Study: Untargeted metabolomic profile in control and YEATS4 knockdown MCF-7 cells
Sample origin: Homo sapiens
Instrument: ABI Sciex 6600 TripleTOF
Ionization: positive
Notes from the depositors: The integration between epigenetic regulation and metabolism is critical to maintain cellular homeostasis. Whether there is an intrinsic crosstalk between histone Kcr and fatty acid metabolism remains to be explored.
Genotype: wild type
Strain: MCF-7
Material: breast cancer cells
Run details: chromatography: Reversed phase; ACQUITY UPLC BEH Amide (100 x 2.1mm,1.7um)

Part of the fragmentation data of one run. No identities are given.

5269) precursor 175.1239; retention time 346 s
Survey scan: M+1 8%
HIGH (> 40 %): 70.067
LOW (≤ 10 %): 60.057; 71.050; 83.062; 116.073; 124.089; 130.100

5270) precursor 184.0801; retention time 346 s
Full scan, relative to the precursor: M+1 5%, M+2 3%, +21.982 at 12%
HIGH (> 40 %): 86.098; 125.004
MID (10–40 %): 45.035; 70.068; 71.074; 98.986
LOW (≤ 10 %): 56.049; 58.068; 60.081; 80.976; 83.000; 101.010; 104.108; 111.007; 116.068; 166.070; 184.084

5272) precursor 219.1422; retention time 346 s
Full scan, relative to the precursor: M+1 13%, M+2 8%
HIGH (> 40 %): 84.083
MID (10–40 %): 129.106
LOW (≤ 10 %): 130.089

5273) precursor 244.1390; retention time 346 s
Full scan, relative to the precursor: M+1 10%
HIGH (> 40 %): 70.067
MID (10–40 %): 130.053
LOW (≤ 10 %): 84.047; 147.080

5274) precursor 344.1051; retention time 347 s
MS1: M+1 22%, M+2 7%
HIGH (> 40 %): 326.093; 344.105
MID (10–40 %): 269.073
LOW (≤ 10 %): 70.066; 71.050; 72.081; 83.090; 86.098; 86.963; 98.988; 116.073; 130.052; 147.080; 153.068; 192.095; 197.039; 217.975; 225.079; 241.072; 280.087; 298.095; 327.099

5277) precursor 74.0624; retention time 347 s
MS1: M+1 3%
HIGH (> 40 %): 42.035; 44.050; 56.056; 57.035; 59.041
MID (10–40 %): 40.473; 41.028; 45.034; 46.048; 47.983; 49.977; 53.000; 53.919; 56.911; 57.465; 57.617; 58.066; 59.472; 59.576; 60.219; 60.481; 60.837

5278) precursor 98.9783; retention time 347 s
HIGH (> 40 %): 42.034; 54.990
MID (10–40 %): 41.031; 43.019; 54.036; 71.957; 80.977
LOW (≤ 10 %): 43.967; 46.958; 56.034; 56.969; 57.979; 58.913; 59.069; 60.046; 69.902; 71.069; 76.949; 80.054; 82.072; 84.059; 86.007

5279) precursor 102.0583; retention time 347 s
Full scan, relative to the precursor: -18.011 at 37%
HIGH (> 40 %): 56.049; 58.066
MID (10–40 %): 41.039; 42.035; 43.055; 59.074
LOW (≤ 10 %): 44.047; 44.999; 46.028; 50.974; 53.015; 53.998; 54.986; 57.043; 60.043; 61.031; 62.021; 69.021; 70.081; 70.945; 87.069; 87.907

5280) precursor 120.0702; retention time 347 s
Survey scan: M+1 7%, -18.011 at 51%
HIGH (> 40 %): 56.050
MID (10–40 %): 57.034; 74.062
LOW (≤ 10 %): 43.019; 46.029; 58.066; 59.074; 102.093

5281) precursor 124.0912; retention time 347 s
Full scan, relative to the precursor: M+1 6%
HIGH (> 40 %): 42.035
MID (10–40 %): 56.050
LOW (≤ 10 %): 74.062; 83.064

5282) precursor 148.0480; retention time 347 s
HIGH (> 40 %): 74.008
MID (10–40 %): 46.995; 85.049
LOW (≤ 10 %): 44.980; 84.045; 88.024; 102.003; 120.014

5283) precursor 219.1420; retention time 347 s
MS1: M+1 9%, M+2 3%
HIGH (> 40 %): 84.082
MID (10–40 %): 129.105; 130.087
LOW (≤ 10 %): 56.053; 67.054; 74.009; 88.023; 98.978

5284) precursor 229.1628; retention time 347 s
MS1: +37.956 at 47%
HIGH (> 40 %): 70.066; 142.088; 229.162
MID (10–40 %): 58.066; 60.082; 124.080
LOW (≤ 10 %): 59.072; 68.050; 84.086; 96.081; 114.059; 116.078; 126.095; 130.090; 132.066; 146.920; 170.084

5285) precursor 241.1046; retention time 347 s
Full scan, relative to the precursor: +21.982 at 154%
HIGH (> 40 %): 86.098; 98.978; 104.108; 166.065
MID (10–40 %): 58.065; 70.063; 84.081; 137.004; 184.082; 196.111; 229.156
LOW (≤ 10 %): 56.049; 56.964; 60.084; 71.076; 98.099; 114.051; 116.068; 124.078; 128.113; 142.095; 223.988

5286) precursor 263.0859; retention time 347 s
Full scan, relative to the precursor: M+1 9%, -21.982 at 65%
HIGH (> 40 %): 86.095; 204.008; 241.163
MID (10–40 %): 71.072; 81.032; 84.083; 98.979; 104.115; 104.996; 120.005; 122.076; 166.069; 263.085
LOW (≤ 10 %): 67.964; 72.083; 97.056; 101.009; 128.107; 132.048; 134.906; 137.004; 146.027

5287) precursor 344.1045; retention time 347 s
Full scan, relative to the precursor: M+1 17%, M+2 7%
HIGH (> 40 %): 98.986; 326.094; 344.106
MID (10–40 %): 70.065; 197.043; 225.077; 241.074; 269.073; 280.087; 327.094
LOW (≤ 10 %): 86.098; 89.061; 104.995; 110.072; 116.073; 120.009; 122.076; 141.988; 149.036; 151.125; 215.056; 298.097

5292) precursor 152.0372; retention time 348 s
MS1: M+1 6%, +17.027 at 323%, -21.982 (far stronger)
HIGH (> 40 %): 84.046
MID (10–40 %): 56.053
LOW (≤ 10 %): 41.041; 42.018; 43.027; 44.013; 57.053; 59.942; 63.003; 66.040; 69.035; 70.066; 72.067; 72.925; 77.050; 85.031; 106.068; 107.077; 111.029; 115.109; 134.063; 139.957

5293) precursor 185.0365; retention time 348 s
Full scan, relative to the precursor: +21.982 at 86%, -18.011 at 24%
HIGH (> 40 %): 67.984; 87.098; 98.988; 102.970; 124.011
MID (10–40 %): 55.981; 56.954; 62.896; 72.962; 77.108; 81.045; 83.980; 86.096; 96.018; 97.992; 107.058; 110.000; 111.056; 121.996; 124.847; 125.005; 179.084

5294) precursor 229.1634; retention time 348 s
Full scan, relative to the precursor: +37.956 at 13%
HIGH (> 40 %): 70.067; 142.092; 229.162
MID (10–40 %): 60.083
LOW (≤ 10 %): 58.065; 59.076; 68.052; 96.084; 114.057; 116.073; 124.078; 170.088

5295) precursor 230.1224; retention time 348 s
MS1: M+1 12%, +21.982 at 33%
HIGH (> 40 %): 70.067
MID (10–40 %): 58.066; 71.069; 142.093; 143.092
LOW (≤ 10 %): 59.072; 60.082; 84.052; 87.055; 96.088; 100.077; 114.095; 115.059; 122.070; 124.077; 130.053; 133.068; 167.090; 168.076; 173.096

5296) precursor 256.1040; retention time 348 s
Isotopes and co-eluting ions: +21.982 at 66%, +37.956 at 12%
HIGH (> 40 %): 86.099; 125.002; 166.067
MID (10–40 %): 70.067; 71.076; 104.110; 123.058; 124.061; 127.090; 143.090; 184.082; 256.102
LOW (≤ 10 %): 41.043; 45.035; 58.066; 60.085; 84.043; 97.031; 98.990; 102.061; 119.093; 119.863

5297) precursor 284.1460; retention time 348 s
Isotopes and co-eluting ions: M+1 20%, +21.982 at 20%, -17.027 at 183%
HIGH (> 40 %): 110.073
MID (10–40 %): 70.065
LOW (≤ 10 %): 83.062; 93.046; 95.044; 100.024; 110.862; 116.078; 124.008; 125.838; 130.057; 135.997; 141.088; 141.964; 148.147; 152.063; 155.105; 156.076; 161.020; 172.099; 221.110; 256.107

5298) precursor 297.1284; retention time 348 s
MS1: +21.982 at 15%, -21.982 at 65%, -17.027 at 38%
HIGH (> 40 %): 123.058; 136.081; 149.024; 152.035; 225.132; 297.132
MID (10–40 %): 45.900; 69.894; 74.006; 76.002; 110.078; 119.050; 124.006; 128.964; 135.894; 151.047; 165.074; 169.069; 179.054; 182.089; 195.991; 234.056

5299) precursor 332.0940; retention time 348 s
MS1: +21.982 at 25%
HIGH (> 40 %): 191.047
MID (10–40 %): 185.031
LOW (≤ 10 %): 70.065; 86.095; 100.024; 110.026; 110.846; 112.961; 120.006; 123.057; 124.008; 125.010; 128.958; 140.997; 145.106; 164.038; 173.035; 173.961; 186.026; 212.979; 271.020; 314.098

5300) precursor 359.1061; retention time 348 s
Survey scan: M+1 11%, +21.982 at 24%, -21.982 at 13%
HIGH (> 40 %): 191.047
LOW (≤ 10 %): 173.035

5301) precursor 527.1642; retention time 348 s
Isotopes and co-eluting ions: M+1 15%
HIGH (> 40 %): 191.047; 359.107
MID (10–40 %): 381.085; 527.168

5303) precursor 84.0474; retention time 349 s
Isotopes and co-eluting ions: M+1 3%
HIGH (> 40 %): 41.041; 56.051
MID (10–40 %): 42.035; 84.048
LOW (≤ 10 %): 44.016; 55.025; 57.055

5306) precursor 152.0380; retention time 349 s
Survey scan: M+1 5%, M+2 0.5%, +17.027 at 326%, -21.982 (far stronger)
HIGH (> 40 %): 84.047
MID (10–40 %): 56.051

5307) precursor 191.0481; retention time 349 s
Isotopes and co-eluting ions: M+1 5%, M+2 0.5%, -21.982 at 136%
HIGH (> 40 %): 84.047
MID (10–40 %): 44.049; 56.048; 62.061; 62.983; 85.034; 128.077; 130.063; 173.035
LOW (≤ 10 %): 45.053; 47.918; 54.922; 70.030; 71.984; 77.958; 83.063; 95.017; 121.888; 127.108; 133.029; 143.144; 145.043

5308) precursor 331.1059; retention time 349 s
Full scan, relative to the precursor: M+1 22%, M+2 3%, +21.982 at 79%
HIGH (> 40 %): 124.011; 185.029
MID (10–40 %): 141.036; 313.095
LOW (≤ 10 %): 67.980; 70.066; 96.015; 97.995; 98.992; 139.023; 142.023; 167.023; 168.005; 203.048; 206.067; 223.091; 250.057; 252.074; 286.081; 295.086; 314.085

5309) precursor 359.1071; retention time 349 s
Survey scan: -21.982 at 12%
HIGH (> 40 %): 191.047
LOW (≤ 10 %): 173.037

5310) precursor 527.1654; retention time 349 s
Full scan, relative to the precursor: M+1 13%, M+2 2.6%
HIGH (> 40 %): 191.047; 359.107
MID (10–40 %): 381.088; 527.165

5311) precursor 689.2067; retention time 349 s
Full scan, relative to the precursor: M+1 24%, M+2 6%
HIGH (> 40 %): 359.107; 521.151; 543.127; 689.202
MID (10–40 %): 191.049; 527.174
LOW (≤ 10 %): 353.097; 360.106; 375.068; 381.088; 397.057; 505.151; 525.121

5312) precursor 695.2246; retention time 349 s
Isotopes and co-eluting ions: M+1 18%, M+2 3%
HIGH (> 40 %): 527.165
MID (10–40 %): 359.107; 695.221
LOW (≤ 10 %): 191.045; 381.082; 549.147

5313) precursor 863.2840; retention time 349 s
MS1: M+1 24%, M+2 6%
HIGH (> 40 %): 527.165; 695.225; 863.277
MID (10–40 %): 717.203
LOW (≤ 10 %): 191.047; 359.104; 381.090; 528.162; 549.147; 696.222

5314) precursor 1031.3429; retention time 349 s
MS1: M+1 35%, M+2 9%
HIGH (> 40 %): 1031.344
MID (10–40 %): 695.214; 863.269; 885.255
LOW (≤ 10 %): 191.047; 359.109; 527.168; 549.151; 696.230; 717.200; 860.637; 864.285; 958.201

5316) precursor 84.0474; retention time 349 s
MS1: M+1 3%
HIGH (> 40 %): 56.051; 84.047
MID (10–40 %): 41.041; 42.035; 55.022
LOW (≤ 10 %): 43.008; 44.016; 66.035

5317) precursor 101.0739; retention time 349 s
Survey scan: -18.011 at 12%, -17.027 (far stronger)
HIGH (> 40 %): 56.049
MID (10–40 %): 41.040; 84.047
LOW (≤ 10 %): 62.992

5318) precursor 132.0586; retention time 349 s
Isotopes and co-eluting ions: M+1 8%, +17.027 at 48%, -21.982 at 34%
HIGH (> 40 %): 44.052; 56.051; 68.050; 86.061
MID (10–40 %): 41.038; 43.031; 84.048
LOW (≤ 10 %): 40.031; 42.042; 45.025; 46.020; 50.003; 51.031; 55.016; 56.909; 57.052; 58.066; 62.931; 69.028; 85.050; 87.082; 90.058

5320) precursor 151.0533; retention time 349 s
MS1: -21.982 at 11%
HIGH (> 40 %): 84.047
MID (10–40 %): 56.051

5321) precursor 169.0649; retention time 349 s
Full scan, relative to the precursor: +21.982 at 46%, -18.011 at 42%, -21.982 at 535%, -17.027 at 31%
HIGH (> 40 %): 134.065; 151.049
MID (10–40 %): 57.071; 96.048; 106.067; 123.072; 124.042; 152.075
LOW (≤ 10 %): 40.953; 43.018; 44.069; 46.012; 47.943; 50.935; 70.002; 79.057; 81.068; 82.017; 98.047; 109.074; 109.882; 141.138

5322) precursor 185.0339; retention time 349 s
HIGH (> 40 %): 96.015; 124.012
MID (10–40 %): 55.983; 67.982; 87.103; 93.999; 97.993; 101.013; 109.991; 125.004
LOW (≤ 10 %): 45.037; 56.974; 61.088; 71.061; 71.957; 72.083; 72.961; 81.961; 83.052; 83.984; 98.990; 112.003

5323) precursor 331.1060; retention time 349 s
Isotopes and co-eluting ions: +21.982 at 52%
HIGH (> 40 %): 124.008; 185.029
LOW (≤ 10 %): 96.018; 139.024; 141.036; 142.025; 167.015; 203.040; 296.075; 313.092; 314.078; 331.104

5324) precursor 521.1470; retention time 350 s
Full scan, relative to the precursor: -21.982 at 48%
HIGH (> 40 %): 353.089; 375.068; 521.148
MID (10–40 %): 191.053
LOW (≤ 10 %): 79.965; 97.993; 124.009; 137.002; 139.021; 185.023; 207.032; 313.097; 335.082; 337.105; 357.059; 358.048; 393.076; 503.116; 515.121

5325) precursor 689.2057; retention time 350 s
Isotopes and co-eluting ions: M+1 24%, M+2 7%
HIGH (> 40 %): 521.148; 543.134; 689.205
LOW (≤ 10 %): 353.087; 375.076; 507.099; 525.118; 527.155

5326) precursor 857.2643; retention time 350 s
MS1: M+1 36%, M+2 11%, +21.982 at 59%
HIGH (> 40 %): 689.213; 711.194; 857.263
MID (10–40 %): 521.148
LOW (≤ 10 %): 359.117; 525.115; 527.168; 543.134; 544.136; 565.123; 673.231; 690.206; 693.188; 695.236; 712.195; 714.616

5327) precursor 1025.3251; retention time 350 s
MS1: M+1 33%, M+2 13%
HIGH (> 40 %): 1025.318
MID (10–40 %): 689.205; 857.276; 879.244
LOW (≤ 10 %): 200.947; 228.047; 275.065; 293.791; 294.348; 441.838; 463.497; 468.959; 469.982; 493.195; 521.151; 543.144; 695.232; 711.194; 733.178; 863.306; 880.227; 1019.288

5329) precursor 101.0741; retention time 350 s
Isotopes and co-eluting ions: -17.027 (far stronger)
HIGH (> 40 %): 56.051
MID (10–40 %): 41.040; 84.048
LOW (≤ 10 %): 42.010; 44.015; 51.915; 77.952

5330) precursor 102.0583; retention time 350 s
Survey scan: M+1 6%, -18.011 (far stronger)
HIGH (> 40 %): 41.040; 56.051
MID (10–40 %): 42.033; 57.055; 58.063; 59.075
LOW (≤ 10 %): 40.030; 43.056; 44.048; 44.907; 46.909; 49.034; 49.916; 50.060; 52.064; 53.013; 54.013; 54.990; 58.951; 61.024; 74.062; 84.045

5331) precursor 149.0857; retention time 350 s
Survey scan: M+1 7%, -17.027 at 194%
HIGH (> 40 %): 84.047; 86.052
MID (10–40 %): 41.040; 56.050; 85.050
LOW (≤ 10 %): 42.043; 46.998; 57.054; 58.058; 65.041; 74.007; 75.016; 87.035; 132.061

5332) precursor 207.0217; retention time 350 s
HIGH (> 40 %): 84.048; 86.051
MID (10–40 %): 41.941; 56.051; 57.037; 60.088; 85.051; 103.920; 105.061; 109.088; 130.081; 137.924; 139.180; 144.923; 145.074; 149.010; 149.949; 150.074; 153.898; 154.092; 159.957; 190.087

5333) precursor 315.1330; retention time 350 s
HIGH (> 40 %): 151.054; 152.038; 169.065
LOW (≤ 10 %): 70.066; 82.019; 115.092; 124.041; 125.057; 141.057; 143.070; 181.051; 191.078; 208.101; 226.075; 227.057; 252.092; 270.102; 279.098; 280.085; 297.115; 298.104

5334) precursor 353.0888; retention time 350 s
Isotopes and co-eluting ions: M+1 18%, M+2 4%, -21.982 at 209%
HIGH (> 40 %): 207.014; 353.087
MID (10–40 %): 151.052; 169.059; 225.022; 335.075; 336.068
LOW (≤ 10 %): 43.047; 124.012; 139.104; 152.038; 163.006; 189.005; 189.992; 265.839; 278.056; 282.050; 290.050; 292.069; 297.118; 317.061; 318.065

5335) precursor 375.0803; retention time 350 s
HIGH (> 40 %): 207.022
MID (10–40 %): 191.047
LOW (≤ 10 %): 49.918; 70.066; 86.102; 88.956; 106.900; 114.024; 115.085; 127.040; 130.053; 168.966; 183.114; 195.113; 200.145; 213.260; 216.077; 218.021; 225.944; 227.131; 314.035; 353.092

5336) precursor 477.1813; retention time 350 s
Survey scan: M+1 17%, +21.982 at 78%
HIGH (> 40 %): 331.104
MID (10–40 %): 185.029; 313.092; 314.080
LOW (≤ 10 %): 124.006

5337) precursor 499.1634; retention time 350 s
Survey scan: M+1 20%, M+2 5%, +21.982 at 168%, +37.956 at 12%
HIGH (> 40 %): 353.084
LOW (≤ 10 %): 314.080; 331.107; 335.075

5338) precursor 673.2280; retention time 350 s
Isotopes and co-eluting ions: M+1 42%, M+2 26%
HIGH (> 40 %): 505.173; 527.162; 673.231
MID (10–40 %): 353.092; 509.142
LOW (≤ 10 %): 48.003; 48.937; 87.018; 133.845; 170.068; 191.053; 229.771; 239.956; 246.816; 284.699; 291.318; 315.125; 335.077; 341.085; 359.091; 474.086; 491.131

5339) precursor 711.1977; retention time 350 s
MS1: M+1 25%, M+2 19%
HIGH (> 40 %): 527.165; 543.144
MID (10–40 %): 191.045; 207.018; 359.109; 375.079; 381.085; 565.119
LOW (≤ 10 %): 76.881; 81.083; 169.059; 216.096; 279.955; 307.734; 325.358; 369.236; 369.658; 390.945; 393.890; 505.164; 641.532; 673.239

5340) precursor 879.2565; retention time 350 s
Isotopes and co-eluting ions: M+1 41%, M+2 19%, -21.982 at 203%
HIGH (> 40 %): 527.171; 543.134; 879.252
MID (10–40 %): 375.070; 695.221; 711.205; 733.174
LOW (≤ 10 %): 178.795; 194.128; 194.824; 207.018; 240.075; 261.076; 286.835; 286.983; 322.691; 359.099; 381.090; 413.128; 415.411; 417.450; 718.212

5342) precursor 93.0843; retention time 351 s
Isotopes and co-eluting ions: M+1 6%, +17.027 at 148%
HIGH (> 40 %): 49.061
MID (10–40 %): 42.044; 44.999; 46.041
LOW (≤ 10 %): 40.956; 43.021; 43.987; 46.925; 48.059; 50.065; 56.040; 56.928; 61.056; 63.028; 65.011; 66.036; 67.896; 74.062; 76.071; 77.025; 79.922; 83.889

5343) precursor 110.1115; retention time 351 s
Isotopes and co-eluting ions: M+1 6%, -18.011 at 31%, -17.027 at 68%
HIGH (> 40 %): 49.060
MID (10–40 %): 42.042; 45.065; 46.038; 73.060; 93.084
LOW (≤ 10 %): 41.036; 44.059; 72.053; 74.064; 92.100

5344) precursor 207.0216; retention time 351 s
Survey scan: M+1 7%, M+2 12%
HIGH (> 40 %): 49.060; 74.066; 93.083; 175.127
MID (10–40 %): 46.038; 72.059; 73.066; 95.060; 101.049; 116.992; 123.081; 144.155; 144.925; 145.037; 147.024; 148.092; 151.074; 152.821; 153.849; 161.115; 185.011; 198.252

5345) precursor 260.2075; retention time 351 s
HIGH (> 40 %): 84.082; 98.978; 114.069
MID (10–40 %): 70.064; 129.105
LOW (≤ 10 %): 40.038; 72.088; 86.100; 95.048; 101.107; 109.885; 112.028; 113.072; 124.017; 125.055; 125.997; 127.972; 142.023; 143.129; 145.159; 168.924; 174.014
